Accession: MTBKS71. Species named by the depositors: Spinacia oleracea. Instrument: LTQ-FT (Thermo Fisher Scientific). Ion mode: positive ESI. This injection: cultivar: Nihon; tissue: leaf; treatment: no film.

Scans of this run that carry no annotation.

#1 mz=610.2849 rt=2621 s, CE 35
mz <- c(195.061, 236.098, 348.243, 365.239, 366.272, 368.185, 397.235, 398.304, 436.134, 448.151, 449.148, 577.181, 578.214, 591.307)
intensity <- c(0.16, 0.08, 0.03, 0.13, 0.05, 0.11, 0.96, 0.23, 0.12, 1.00, 0.24, 0.21, 0.09, 0.03)

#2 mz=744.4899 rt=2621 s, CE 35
mz <- c(315.261, 469.329, 571.864, 572.523, 603.362, 614.058, 655.814, 666.898, 668.369, 670.698, 685.061, 694.297, 708.892, 726.132)
intensity <- c(0.12, 0.08, 0.48, 1.00, 0.24, 0.09, 0.10, 0.11, 0.09, 0.09, 0.10, 0.70, 0.10, 0.25)

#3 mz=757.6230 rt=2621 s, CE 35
mz <- c(739.362)
intensity <- c(1.00)

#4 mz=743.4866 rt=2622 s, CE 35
mz <- c(311.336, 317.059, 335.365, 534.450, 571.342, 582.437, 602.559, 607.339, 608.261, 655.867, 693.308, 694.406, 725.211, 728.201)
intensity <- c(0.04, 0.04, 0.04, 0.05, 1.00, 0.04, 0.11, 0.09, 0.05, 0.15, 0.12, 0.05, 0.10, 0.06)

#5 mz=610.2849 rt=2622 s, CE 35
mz <- c(174.085, 195.102, 236.159, 365.238, 366.216, 368.184, 397.248, 398.299, 436.101, 448.196, 449.267, 577.205, 578.225, 592.195)
intensity <- c(0.04, 0.19, 0.10, 0.15, 0.05, 0.11, 0.98, 0.24, 0.14, 1.00, 0.23, 0.25, 0.09, 0.04)

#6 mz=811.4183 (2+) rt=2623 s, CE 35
mz <- c(665.729, 666.542, 680.097, 680.960, 722.270, 723.139, 736.563, 737.404, 788.025, 1065.409, 1164.416, 1165.443, 1221.449, 1222.520)
intensity <- c(0.10, 0.20, 0.79, 0.14, 0.08, 0.15, 1.00, 0.27, 0.15, 0.09, 0.19, 0.21, 0.12, 0.08)

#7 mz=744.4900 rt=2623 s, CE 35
mz <- c(312.856, 517.222, 571.415, 572.427, 590.322, 603.398, 607.331, 608.257, 656.064, 680.836, 681.441, 685.321, 694.161, 726.520)
intensity <- c(0.12, 0.05, 0.18, 1.00, 0.07, 0.27, 0.12, 0.03, 0.09, 0.03, 0.08, 0.09, 0.17, 0.09)

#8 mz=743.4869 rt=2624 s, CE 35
mz <- c(311.316, 497.371, 515.505, 571.387, 589.334, 601.612, 602.500, 607.267, 646.516, 659.788, 684.127, 693.457, 725.145, 727.847)
intensity <- c(0.04, 0.05, 0.04, 1.00, 0.04, 0.05, 0.15, 0.13, 0.07, 0.06, 0.07, 0.23, 0.09, 0.05)

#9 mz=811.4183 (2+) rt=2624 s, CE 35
mz <- c(665.790, 666.559, 679.699, 680.438, 722.623, 736.543, 737.540, 788.518, 793.249, 1065.345, 1164.490, 1165.486, 1221.434, 1222.464)
intensity <- c(0.10, 0.13, 0.39, 0.47, 0.19, 1.00, 0.16, 0.12, 0.06, 0.07, 0.21, 0.11, 0.10, 0.07)

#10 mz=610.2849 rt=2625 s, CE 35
mz <- c(195.058, 224.141, 236.143, 365.240, 366.250, 368.215, 397.235, 398.286, 436.100, 448.197, 449.260, 577.172, 578.275)
intensity <- c(0.15, 0.04, 0.09, 0.14, 0.05, 0.11, 0.93, 0.24, 0.12, 1.00, 0.24, 0.22, 0.08)

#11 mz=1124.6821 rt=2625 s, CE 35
mz <- c(863.397, 864.465, 994.543, 995.583, 1037.487, 1038.539, 1065.531, 1066.512, 1067.615, 1096.592, 1105.595, 1106.595)
intensity <- c(0.04, 0.04, 0.06, 0.09, 0.04, 0.06, 0.68, 1.00, 0.06, 0.03, 0.14, 0.28)

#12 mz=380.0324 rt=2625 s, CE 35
mz <- c(310.168, 311.179, 311.997)
intensity <- c(0.15, 0.45, 1.00)

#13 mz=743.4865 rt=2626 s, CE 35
mz <- c(335.404, 571.432, 589.856, 602.205, 607.323, 608.372, 646.689, 655.946, 656.609, 680.129, 687.913, 693.240, 694.128, 725.055)
intensity <- c(0.06, 1.00, 0.06, 0.15, 0.21, 0.09, 0.07, 0.15, 0.10, 0.06, 0.08, 0.24, 0.06, 0.07)

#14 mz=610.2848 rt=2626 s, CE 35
mz <- c(195.081, 236.150, 365.203, 366.301, 368.196, 397.191, 398.214, 436.020, 448.135, 449.151, 577.188, 578.227, 592.338)
intensity <- c(0.18, 0.09, 0.14, 0.06, 0.11, 1.00, 0.28, 0.13, 0.98, 0.26, 0.23, 0.10, 0.04)

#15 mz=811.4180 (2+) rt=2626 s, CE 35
mz <- c(666.093, 680.056, 680.936, 722.571, 736.244, 736.909, 787.758, 788.466, 793.089, 1065.405, 1164.471, 1165.458, 1221.422, 1222.447)
intensity <- c(0.35, 0.89, 0.21, 0.25, 0.67, 1.00, 0.17, 0.15, 0.08, 0.12, 0.29, 0.22, 0.16, 0.13)

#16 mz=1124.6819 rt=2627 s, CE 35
mz <- c(994.918, 995.638, 1038.575, 1065.690, 1066.561, 1067.642, 1096.612, 1105.714, 1106.575)
intensity <- c(0.04, 0.06, 0.07, 0.36, 1.00, 0.09, 0.03, 0.06, 0.28)

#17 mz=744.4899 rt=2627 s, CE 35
mz <- c(262.220, 336.327, 480.064, 498.478, 503.728, 571.328, 572.370, 602.538, 603.407, 607.248, 656.616, 664.162, 726.198)
intensity <- c(0.03, 0.04, 0.03, 0.06, 0.05, 0.08, 1.00, 0.05, 0.09, 0.04, 0.14, 0.05, 0.05)

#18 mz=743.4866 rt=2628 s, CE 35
mz <- c(311.293, 335.216, 497.464, 571.436, 589.393, 602.475, 607.327, 646.696, 656.017, 684.888, 693.369, 694.026, 717.315, 725.111)
intensity <- c(0.07, 0.05, 0.03, 1.00, 0.03, 0.11, 0.10, 0.06, 0.07, 0.06, 0.06, 0.05, 0.04, 0.06)

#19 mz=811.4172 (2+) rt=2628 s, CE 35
mz <- c(666.057, 679.738, 680.495, 722.606, 736.346, 736.948, 788.112, 793.237, 1065.403, 1066.462, 1164.475, 1165.515, 1221.426, 1222.486)
intensity <- c(0.41, 0.55, 0.79, 0.33, 0.94, 1.00, 0.26, 0.11, 0.17, 0.11, 0.34, 0.22, 0.17, 0.14)

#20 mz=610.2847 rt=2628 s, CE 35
mz <- c(192.168, 195.081, 236.115, 365.207, 366.224, 368.211, 397.197, 398.293, 413.210, 436.132, 448.153, 449.143, 577.204, 578.172)
intensity <- c(0.04, 0.18, 0.09, 0.13, 0.06, 0.11, 0.98, 0.28, 0.03, 0.14, 1.00, 0.24, 0.22, 0.10)

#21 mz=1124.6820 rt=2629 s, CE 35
mz <- c(863.483, 864.516, 994.575, 995.560, 1037.599, 1038.553, 1065.529, 1066.559, 1067.580, 1095.531, 1096.555, 1105.577, 1106.558)
intensity <- c(0.04, 0.04, 0.09, 0.08, 0.05, 0.06, 1.00, 0.95, 0.05, 0.03, 0.03, 0.23, 0.26)

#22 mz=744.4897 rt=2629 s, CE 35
mz <- c(243.110, 315.327, 510.666, 571.621, 572.436, 603.468, 614.333, 628.423, 648.296, 655.890, 656.663, 657.265, 694.272, 726.264)
intensity <- c(0.04, 0.04, 0.06, 0.17, 1.00, 0.08, 0.04, 0.07, 0.06, 0.35, 0.07, 0.05, 0.14, 0.12)

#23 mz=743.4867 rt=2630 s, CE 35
mz <- c(311.388, 317.136, 335.241, 511.500, 571.398, 602.392, 607.317, 608.389, 646.261, 655.995, 693.387, 697.359, 725.315, 727.871)
intensity <- c(0.08, 0.05, 0.10, 0.06, 1.00, 0.10, 0.18, 0.11, 0.05, 0.14, 0.25, 0.04, 0.09, 0.05)

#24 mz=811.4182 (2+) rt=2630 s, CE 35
mz <- c(666.094, 680.027, 681.050, 722.354, 723.008, 736.578, 737.424, 788.089, 792.990, 1065.371, 1164.464, 1165.448, 1221.543, 1222.499)
intensity <- c(0.21, 0.66, 0.11, 0.10, 0.13, 1.00, 0.15, 0.15, 0.09, 0.08, 0.18, 0.14, 0.09, 0.08)

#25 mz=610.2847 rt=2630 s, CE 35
mz <- c(195.120, 224.184, 236.143, 365.191, 366.254, 368.109, 397.227, 398.224, 434.191, 436.041, 448.173, 449.290, 577.206, 578.211)
intensity <- c(0.19, 0.04, 0.09, 0.15, 0.05, 0.12, 0.98, 0.26, 0.04, 0.16, 1.00, 0.23, 0.23, 0.09)

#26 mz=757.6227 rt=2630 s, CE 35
mz <- c(556.311, 739.295)
intensity <- c(0.07, 1.00)

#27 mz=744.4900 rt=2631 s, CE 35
mz <- c(311.263, 317.183, 336.087, 349.118, 484.078, 498.312, 572.331, 603.464, 606.238, 646.969, 657.426, 694.300, 717.237, 726.143)
intensity <- c(0.04, 0.04, 0.04, 0.06, 0.04, 0.08, 1.00, 0.07, 0.04, 0.08, 0.10, 0.05, 0.13, 0.07)

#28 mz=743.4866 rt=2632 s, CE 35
mz <- c(315.141, 335.389, 571.445, 589.508, 601.039, 601.993, 602.601, 607.392, 608.294, 646.490, 655.642, 684.298, 693.631, 725.082)
intensity <- c(0.06, 0.04, 1.00, 0.04, 0.05, 0.07, 0.10, 0.22, 0.05, 0.10, 0.09, 0.04, 0.10, 0.08)

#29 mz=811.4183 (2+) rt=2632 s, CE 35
mz <- c(665.809, 666.537, 679.758, 680.431, 722.372, 722.982, 736.284, 736.919, 788.467, 1065.356, 1164.380, 1165.412, 1221.384, 1222.389)
intensity <- c(0.15, 0.20, 0.45, 0.66, 0.10, 0.16, 0.57, 1.00, 0.17, 0.11, 0.22, 0.20, 0.13, 0.12)

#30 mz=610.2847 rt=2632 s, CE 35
mz <- c(174.179, 195.104, 236.146, 365.183, 366.238, 368.180, 397.169, 398.258, 436.115, 437.238, 448.178, 449.213, 577.195, 578.200)
intensity <- c(0.04, 0.17, 0.10, 0.14, 0.05, 0.10, 0.94, 0.27, 0.13, 0.04, 1.00, 0.24, 0.23, 0.10)

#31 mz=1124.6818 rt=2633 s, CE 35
mz <- c(864.506, 994.513, 995.540, 1037.539, 1038.569, 1065.504, 1066.555, 1067.592, 1096.673, 1105.576, 1106.608)
intensity <- c(0.03, 0.07, 0.07, 0.04, 0.06, 0.78, 1.00, 0.06, 0.04, 0.18, 0.26)

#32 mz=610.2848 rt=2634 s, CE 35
mz <- c(174.163, 195.128, 224.072, 236.146, 365.214, 366.161, 368.143, 397.198, 398.274, 436.077, 448.198, 449.244, 577.273, 578.360)
intensity <- c(0.04, 0.19, 0.04, 0.09, 0.14, 0.05, 0.12, 1.00, 0.22, 0.14, 0.99, 0.21, 0.25, 0.08)

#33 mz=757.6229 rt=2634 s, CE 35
mz <- c(556.482, 739.303)
intensity <- c(0.07, 1.00)

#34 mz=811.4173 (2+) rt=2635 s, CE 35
mz <- c(666.067, 680.054, 680.967, 722.607, 736.582, 737.381, 788.063, 793.070, 793.787, 1065.392, 1164.477, 1165.509, 1221.421, 1222.506)
intensity <- c(0.23, 0.69, 0.11, 0.15, 1.00, 0.23, 0.14, 0.06, 0.07, 0.07, 0.19, 0.19, 0.09, 0.09)

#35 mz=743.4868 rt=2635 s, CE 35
mz <- c(311.363, 315.353, 316.937, 465.186, 571.356, 602.545, 607.268, 656.021, 693.322, 693.946, 724.728, 725.404, 726.691, 727.789)
intensity <- c(0.05, 0.04, 0.04, 0.04, 1.00, 0.11, 0.15, 0.17, 0.08, 0.16, 0.04, 0.06, 0.05, 0.05)

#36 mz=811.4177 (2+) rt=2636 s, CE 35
mz <- c(666.084, 679.745, 680.426, 722.603, 728.021, 736.570, 737.512, 788.092, 793.906, 1065.416, 1164.428, 1165.488, 1221.488, 1222.481)
intensity <- c(0.24, 0.38, 0.45, 0.19, 0.07, 1.00, 0.26, 0.16, 0.06, 0.10, 0.20, 0.15, 0.11, 0.10)

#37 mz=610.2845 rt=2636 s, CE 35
mz <- c(174.169, 195.092, 236.161, 365.286, 366.330, 368.125, 397.230, 398.218, 436.222, 448.116, 449.195, 577.193, 578.176)
intensity <- c(0.04, 0.17, 0.09, 0.14, 0.06, 0.13, 0.94, 0.24, 0.10, 1.00, 0.26, 0.22, 0.09)

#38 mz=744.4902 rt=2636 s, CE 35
mz <- c(251.113, 410.911, 571.451, 572.314, 590.584, 603.282, 646.924, 656.696, 670.528, 685.256, 688.705, 693.741, 708.737, 726.141)
intensity <- c(0.05, 0.05, 0.10, 1.00, 0.07, 0.07, 0.08, 0.13, 0.07, 0.13, 0.05, 0.08, 0.08, 0.11)

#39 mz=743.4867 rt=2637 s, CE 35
mz <- c(311.320, 335.320, 571.334, 601.650, 602.426, 606.934, 646.518, 655.876, 656.530, 666.564, 693.607, 694.376, 725.201, 727.732)
intensity <- c(0.05, 0.10, 1.00, 0.15, 0.19, 0.09, 0.17, 0.08, 0.07, 0.06, 0.31, 0.11, 0.14, 0.08)

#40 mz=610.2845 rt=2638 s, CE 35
mz <- c(195.087, 236.194, 365.252, 366.336, 368.147, 397.190, 398.236, 434.216, 436.079, 448.156, 449.251, 577.218, 578.265, 591.315)
intensity <- c(0.18, 0.11, 0.15, 0.04, 0.12, 0.98, 0.24, 0.03, 0.14, 1.00, 0.22, 0.26, 0.10, 0.03)

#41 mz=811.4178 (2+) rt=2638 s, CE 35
mz <- c(666.107, 680.069, 680.942, 722.615, 736.586, 737.475, 787.820, 788.584, 793.069, 1065.380, 1164.429, 1165.477, 1221.484, 1222.460)
intensity <- c(0.23, 0.69, 0.10, 0.17, 1.00, 0.16, 0.10, 0.08, 0.07, 0.11, 0.20, 0.12, 0.11, 0.08)

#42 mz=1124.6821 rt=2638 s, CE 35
mz <- c(864.461, 994.554, 995.557, 1038.550, 1065.663, 1066.545, 1067.496, 1096.450, 1106.448)
intensity <- c(0.04, 0.03, 0.09, 0.07, 0.24, 1.00, 0.08, 0.04, 0.32)

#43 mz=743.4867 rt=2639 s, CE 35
mz <- c(311.201, 317.395, 335.236, 415.398, 571.460, 602.240, 602.847, 607.213, 608.419, 655.841, 687.802, 693.479, 694.380, 725.242)
intensity <- c(0.05, 0.04, 0.04, 0.04, 1.00, 0.12, 0.04, 0.13, 0.05, 0.25, 0.04, 0.12, 0.06, 0.13)

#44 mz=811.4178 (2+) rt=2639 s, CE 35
mz <- c(666.137, 680.067, 680.943, 722.631, 727.701, 736.540, 737.332, 788.042, 793.143, 1065.375, 1164.434, 1165.508, 1221.494, 1222.494)
intensity <- c(0.26, 0.80, 0.13, 0.22, 0.08, 1.00, 0.20, 0.16, 0.09, 0.09, 0.20, 0.17, 0.10, 0.10)

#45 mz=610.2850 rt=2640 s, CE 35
mz <- c(174.191, 195.127, 236.172, 365.238, 366.311, 368.176, 397.209, 398.236, 434.216, 436.096, 448.150, 449.164, 577.246, 578.228)
intensity <- c(0.04, 0.16, 0.09, 0.14, 0.05, 0.11, 0.93, 0.24, 0.03, 0.11, 1.00, 0.23, 0.23, 0.09)

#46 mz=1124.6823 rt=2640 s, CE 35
mz <- c(864.494, 994.679, 995.541, 1038.532, 1065.566, 1066.547, 1067.537, 1105.751, 1106.646)
intensity <- c(0.03, 0.04, 0.08, 0.06, 0.28, 1.00, 0.09, 0.07, 0.24)

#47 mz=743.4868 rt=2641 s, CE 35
mz <- c(317.347, 448.216, 464.930, 571.358, 589.451, 601.638, 602.412, 607.337, 608.246, 655.464, 656.146, 684.498, 693.932)
intensity <- c(0.04, 0.05, 0.03, 1.00, 0.03, 0.07, 0.13, 0.15, 0.04, 0.09, 0.23, 0.04, 0.07)

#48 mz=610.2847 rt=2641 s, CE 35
mz <- c(174.169, 195.116, 236.280, 365.252, 366.232, 368.168, 397.219, 398.243, 436.142, 448.192, 449.188, 577.218, 578.202, 592.165)
intensity <- c(0.03, 0.16, 0.09, 0.12, 0.06, 0.12, 0.95, 0.22, 0.11, 1.00, 0.19, 0.22, 0.09, 0.03)

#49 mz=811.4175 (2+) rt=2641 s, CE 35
mz <- c(666.084, 679.720, 680.481, 722.604, 736.235, 736.976, 788.498, 793.188, 1065.359, 1066.407, 1164.475, 1165.498, 1221.458, 1222.479)
intensity <- c(0.31, 0.37, 0.63, 0.26, 0.56, 1.00, 0.13, 0.10, 0.11, 0.11, 0.27, 0.21, 0.14, 0.10)

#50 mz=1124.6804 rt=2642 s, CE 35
mz <- c(994.492, 995.487, 1038.549, 1065.589, 1066.557, 1067.528, 1096.583, 1105.735, 1106.600)
intensity <- c(0.05, 0.09, 0.06, 0.50, 1.00, 0.06, 0.03, 0.14, 0.22)

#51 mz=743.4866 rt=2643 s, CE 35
mz <- c(311.366, 335.273, 497.600, 571.447, 602.356, 607.284, 608.198, 646.706, 655.833, 683.967, 693.397, 725.409)
intensity <- c(0.05, 0.06, 0.04, 1.00, 0.19, 0.10, 0.04, 0.10, 0.14, 0.06, 0.12, 0.12)

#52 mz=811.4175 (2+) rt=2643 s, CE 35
mz <- c(666.072, 666.930, 680.060, 680.982, 722.297, 723.049, 736.560, 737.410, 788.093, 1065.322, 1164.433, 1165.432, 1221.463, 1222.498)
intensity <- c(0.22, 0.07, 0.74, 0.12, 0.09, 0.13, 1.00, 0.23, 0.18, 0.09, 0.19, 0.15, 0.10, 0.11)

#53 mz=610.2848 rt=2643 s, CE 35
mz <- c(174.163, 195.076, 236.263, 365.193, 366.304, 368.175, 397.194, 398.221, 436.039, 448.132, 449.214, 577.170, 578.288)
intensity <- c(0.04, 0.16, 0.09, 0.10, 0.06, 0.11, 0.95, 0.21, 0.13, 1.00, 0.22, 0.20, 0.08)

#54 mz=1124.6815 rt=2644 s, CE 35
mz <- c(863.448, 864.452, 994.518, 995.564, 1037.590, 1038.568, 1065.690, 1066.599, 1067.504, 1096.571, 1105.524, 1106.552)
intensity <- c(0.04, 0.04, 0.07, 0.10, 0.05, 0.08, 0.91, 1.00, 0.06, 0.04, 0.18, 0.31)

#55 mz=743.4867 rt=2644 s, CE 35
mz <- c(311.315, 335.229, 515.335, 571.338, 602.451, 607.235, 608.398, 646.535, 655.905, 671.381, 693.730, 725.315)
intensity <- c(0.09, 0.11, 0.04, 1.00, 0.09, 0.08, 0.05, 0.09, 0.12, 0.04, 0.41, 0.04)

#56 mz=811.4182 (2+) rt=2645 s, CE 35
mz <- c(666.152, 666.977, 680.104, 680.958, 722.680, 736.709, 788.186, 792.968, 1065.346, 1164.379, 1165.430, 1166.450, 1221.462, 1222.510)
intensity <- c(0.19, 0.06, 0.66, 0.11, 0.12, 1.00, 0.15, 0.05, 0.07, 0.13, 0.16, 0.06, 0.07, 0.11)

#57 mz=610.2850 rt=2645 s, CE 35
mz <- c(174.130, 195.114, 236.235, 365.218, 366.256, 368.277, 397.176, 398.274, 434.131, 436.112, 448.129, 449.154, 577.211, 578.260)
intensity <- c(0.03, 0.18, 0.10, 0.11, 0.04, 0.12, 0.99, 0.21, 0.03, 0.14, 1.00, 0.23, 0.22, 0.09)

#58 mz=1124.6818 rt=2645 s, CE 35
mz <- c(863.422, 864.408, 994.496, 995.518, 1037.560, 1038.529, 1065.561, 1066.511, 1067.566, 1096.576, 1105.528, 1106.557)
intensity <- c(0.04, 0.04, 0.07, 0.08, 0.05, 0.06, 0.88, 1.00, 0.05, 0.03, 0.21, 0.23)

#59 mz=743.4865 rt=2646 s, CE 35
mz <- c(311.378, 511.521, 571.438, 601.478, 602.503, 607.349, 608.288, 646.671, 655.826, 680.033, 693.257, 693.978, 725.269, 727.616)
intensity <- c(0.04, 0.07, 1.00, 0.07, 0.16, 0.24, 0.07, 0.15, 0.32, 0.06, 0.11, 0.14, 0.10, 0.05)

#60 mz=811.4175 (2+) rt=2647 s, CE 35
mz <- c(666.081, 680.067, 680.939, 722.621, 727.730, 736.535, 737.344, 788.003, 793.124, 1065.377, 1164.462, 1165.472, 1221.477, 1222.434)
intensity <- c(0.21, 0.72, 0.12, 0.18, 0.07, 1.00, 0.19, 0.16, 0.07, 0.09, 0.21, 0.14, 0.12, 0.08)

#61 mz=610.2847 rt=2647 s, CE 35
mz <- c(195.140, 236.229, 365.237, 366.216, 368.149, 397.218, 398.185, 434.224, 436.228, 448.202, 449.179, 577.236, 578.242)
intensity <- c(0.17, 0.08, 0.14, 0.04, 0.10, 0.95, 0.22, 0.03, 0.11, 1.00, 0.20, 0.21, 0.08)

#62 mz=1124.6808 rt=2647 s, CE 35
mz <- c(863.478, 864.444, 994.479, 995.520, 1037.554, 1038.582, 1065.529, 1066.526, 1067.653, 1095.545, 1105.583, 1106.577)
intensity <- c(0.04, 0.03, 0.08, 0.09, 0.06, 0.07, 1.00, 0.93, 0.05, 0.04, 0.23, 0.26)

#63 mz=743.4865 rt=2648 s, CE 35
mz <- c(311.181, 497.216, 571.443, 601.444, 602.400, 607.086, 646.804, 655.824, 679.781, 684.060, 693.474, 707.419, 725.429, 727.702)
intensity <- c(0.05, 0.05, 1.00, 0.11, 0.17, 0.15, 0.05, 0.14, 0.03, 0.06, 0.18, 0.10, 0.06, 0.03)

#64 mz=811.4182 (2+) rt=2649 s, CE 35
mz <- c(666.072, 679.677, 680.451, 722.567, 736.236, 736.951, 787.696, 788.588, 793.070, 1065.392, 1164.521, 1165.511, 1221.455, 1222.434)
intensity <- c(0.30, 0.51, 0.70, 0.24, 0.76, 1.00, 0.12, 0.20, 0.10, 0.14, 0.27, 0.24, 0.14, 0.14)

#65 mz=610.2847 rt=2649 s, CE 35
mz <- c(174.206, 195.198, 236.223, 365.266, 366.298, 368.133, 397.200, 398.292, 436.218, 437.183, 448.159, 449.278, 577.245, 578.245)
intensity <- c(0.03, 0.18, 0.10, 0.12, 0.05, 0.12, 1.00, 0.22, 0.14, 0.04, 0.98, 0.26, 0.22, 0.11)

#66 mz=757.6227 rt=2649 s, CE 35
mz <- c(556.369, 739.426)
intensity <- c(0.04, 1.00)

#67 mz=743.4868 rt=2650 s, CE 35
mz <- c(311.200, 335.106, 571.407, 601.462, 602.384, 607.346, 608.145, 646.402, 655.514, 680.455, 693.321, 694.067, 725.135, 727.996)
intensity <- c(0.09, 0.05, 1.00, 0.07, 0.20, 0.22, 0.04, 0.11, 0.07, 0.10, 0.17, 0.09, 0.07, 0.04)

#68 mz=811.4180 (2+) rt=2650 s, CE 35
mz <- c(665.788, 666.473, 679.728, 680.465, 722.604, 736.323, 736.957, 787.752, 788.529, 1065.336, 1164.390, 1165.425, 1221.408, 1222.400)
intensity <- c(0.17, 0.24, 0.53, 0.76, 0.28, 0.89, 1.00, 0.15, 0.19, 0.18, 0.30, 0.23, 0.14, 0.16)

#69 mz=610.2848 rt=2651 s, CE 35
mz <- c(174.142, 195.081, 224.182, 236.142, 365.216, 366.309, 368.190, 397.271, 398.258, 436.120, 448.164, 449.170, 577.226, 578.232)
intensity <- c(0.03, 0.17, 0.03, 0.09, 0.12, 0.06, 0.11, 0.96, 0.20, 0.12, 1.00, 0.23, 0.23, 0.08)

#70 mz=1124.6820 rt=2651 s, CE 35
mz <- c(864.508, 994.565, 995.547, 1038.527, 1065.464, 1066.516, 1067.532, 1096.652, 1105.580, 1106.552)
intensity <- c(0.03, 0.04, 0.09, 0.06, 0.49, 1.00, 0.05, 0.04, 0.11, 0.26)

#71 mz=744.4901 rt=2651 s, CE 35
mz <- c(311.187, 315.331, 318.178, 336.347, 393.189, 559.908, 572.388, 603.454, 607.483, 624.011, 650.952, 656.488, 684.722, 729.141)
intensity <- c(0.06, 0.05, 0.19, 0.07, 0.05, 0.07, 1.00, 0.24, 0.24, 0.12, 0.05, 0.31, 0.08, 0.06)

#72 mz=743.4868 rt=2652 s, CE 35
mz <- c(311.275, 335.164, 497.396, 571.455, 601.578, 602.464, 607.171, 646.767, 655.856, 680.003, 693.551, 694.365, 707.504, 725.013)
intensity <- c(0.06, 0.09, 0.03, 1.00, 0.07, 0.21, 0.08, 0.05, 0.28, 0.06, 0.07, 0.04, 0.05, 0.19)

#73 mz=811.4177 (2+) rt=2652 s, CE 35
mz <- c(666.049, 680.034, 680.972, 722.650, 736.639, 737.536, 788.102, 793.507, 1065.401, 1066.487, 1164.447, 1165.389, 1221.464, 1222.469)
intensity <- c(0.25, 0.69, 0.17, 0.18, 1.00, 0.17, 0.20, 0.10, 0.09, 0.09, 0.16, 0.20, 0.09, 0.11)

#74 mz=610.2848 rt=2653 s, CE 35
mz <- c(174.084, 195.185, 236.260, 365.286, 366.357, 368.186, 369.230, 397.252, 398.238, 436.152, 448.168, 449.328, 577.212, 578.228)
intensity <- c(0.03, 0.19, 0.08, 0.14, 0.04, 0.12, 0.03, 1.00, 0.23, 0.12, 0.99, 0.22, 0.22, 0.09)

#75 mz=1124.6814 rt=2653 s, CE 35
mz <- c(864.522, 994.563, 995.521, 1038.544, 1065.541, 1066.551, 1067.634, 1096.553, 1105.663, 1106.570)
intensity <- c(0.04, 0.05, 0.10, 0.07, 0.41, 1.00, 0.08, 0.03, 0.09, 0.26)

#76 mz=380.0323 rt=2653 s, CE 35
mz <- c(310.069, 311.090, 311.956)
intensity <- c(0.12, 0.43, 1.00)

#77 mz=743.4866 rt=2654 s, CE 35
mz <- c(311.282, 335.328, 571.308, 601.344, 602.351, 606.463, 607.291, 609.043, 655.828, 656.614, 693.383, 694.345, 725.349, 727.645)
intensity <- c(0.09, 0.07, 1.00, 0.06, 0.22, 0.04, 0.17, 0.05, 0.11, 0.05, 0.19, 0.06, 0.04, 0.08)

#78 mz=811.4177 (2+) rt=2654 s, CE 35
mz <- c(666.068, 680.044, 680.905, 723.025, 736.620, 737.405, 788.143, 793.516, 1065.477, 1066.405, 1164.405, 1165.412, 1221.418, 1222.515)
intensity <- c(0.20, 0.72, 0.14, 0.15, 1.00, 0.26, 0.18, 0.09, 0.08, 0.08, 0.16, 0.21, 0.08, 0.11)

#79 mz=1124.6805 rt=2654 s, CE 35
mz <- c(864.446, 995.524, 1038.531, 1065.689, 1066.610, 1067.683, 1096.564, 1105.746, 1106.554)
intensity <- c(0.03, 0.09, 0.07, 0.29, 1.00, 0.08, 0.03, 0.07, 0.26)

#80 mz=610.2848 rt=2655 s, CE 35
mz <- c(195.150, 236.177, 365.215, 366.310, 368.216, 397.204, 398.248, 434.274, 436.143, 448.174, 449.184, 577.231, 578.217, 592.214)
intensity <- c(0.19, 0.09, 0.16, 0.05, 0.12, 1.00, 0.24, 0.04, 0.13, 0.98, 0.24, 0.25, 0.09, 0.03)

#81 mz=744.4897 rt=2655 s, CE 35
mz <- c(311.329, 319.215, 332.315, 335.407, 465.834, 471.189, 571.309, 572.418, 591.168, 603.508, 607.356, 608.437, 656.029, 726.318)
intensity <- c(0.07, 0.06, 0.06, 0.05, 0.06, 0.11, 0.06, 1.00, 0.06, 0.23, 0.07, 0.15, 0.15, 0.18)

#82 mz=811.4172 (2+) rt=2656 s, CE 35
mz <- c(665.743, 666.563, 680.025, 681.005, 722.632, 727.905, 736.313, 736.932, 788.089, 1065.394, 1164.425, 1165.425, 1221.457, 1222.439)
intensity <- c(0.13, 0.29, 0.91, 0.19, 0.20, 0.11, 0.55, 1.00, 0.24, 0.10, 0.25, 0.22, 0.12, 0.15)

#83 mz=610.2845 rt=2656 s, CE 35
mz <- c(174.216, 195.116, 236.166, 365.234, 366.167, 368.120, 397.215, 398.183, 434.145, 436.140, 448.185, 449.198, 577.199, 578.220)
intensity <- c(0.03, 0.18, 0.10, 0.14, 0.06, 0.11, 1.00, 0.25, 0.03, 0.12, 0.99, 0.24, 0.24, 0.10)

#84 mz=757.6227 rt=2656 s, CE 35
mz <- c(556.523, 739.277)
intensity <- c(0.08, 1.00)

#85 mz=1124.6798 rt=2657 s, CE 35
mz <- c(863.498, 994.553, 995.530, 1037.591, 1038.603, 1065.577, 1066.551, 1067.634, 1095.516, 1096.544, 1105.534, 1106.594)
intensity <- c(0.04, 0.09, 0.09, 0.05, 0.06, 1.00, 0.94, 0.05, 0.03, 0.04, 0.24, 0.24)

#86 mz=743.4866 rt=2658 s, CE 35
mz <- c(311.336, 317.294, 335.242, 571.441, 601.740, 602.542, 607.309, 645.334, 646.725, 655.848, 656.607, 693.705, 694.582, 725.115)
intensity <- c(0.15, 0.07, 0.03, 1.00, 0.05, 0.10, 0.14, 0.05, 0.11, 0.24, 0.06, 0.30, 0.06, 0.06)

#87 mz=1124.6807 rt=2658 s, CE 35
mz <- c(864.476, 994.519, 995.557, 1038.550, 1065.685, 1066.560, 1067.583, 1096.570, 1105.684, 1106.592)
intensity <- c(0.04, 0.04, 0.08, 0.06, 0.37, 1.00, 0.07, 0.03, 0.09, 0.26)

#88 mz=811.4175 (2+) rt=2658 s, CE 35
mz <- c(666.056, 680.057, 680.927, 722.561, 723.426, 736.230, 736.965, 788.025, 793.087, 1065.462, 1164.472, 1165.400, 1221.505, 1222.442)
intensity <- c(0.34, 0.99, 0.21, 0.23, 0.09, 0.71, 1.00, 0.22, 0.11, 0.12, 0.22, 0.21, 0.14, 0.11)

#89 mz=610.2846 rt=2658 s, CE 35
mz <- c(195.228, 236.187, 365.195, 366.290, 368.211, 397.187, 398.204, 436.131, 448.212, 449.296, 577.223, 578.323)
intensity <- c(0.17, 0.09, 0.15, 0.04, 0.10, 0.96, 0.23, 0.13, 1.00, 0.21, 0.24, 0.08)

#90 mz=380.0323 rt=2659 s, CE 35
mz <- c(309.991, 310.988, 311.956)
intensity <- c(0.07, 0.25, 1.00)

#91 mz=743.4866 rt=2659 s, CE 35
mz <- c(311.160, 317.362, 335.331, 571.446, 601.611, 602.470, 607.339, 608.338, 646.430, 656.075, 689.011, 693.560, 694.582, 725.212)
intensity <- c(0.14, 0.07, 0.05, 1.00, 0.09, 0.18, 0.16, 0.07, 0.04, 0.31, 0.05, 0.25, 0.05, 0.10)
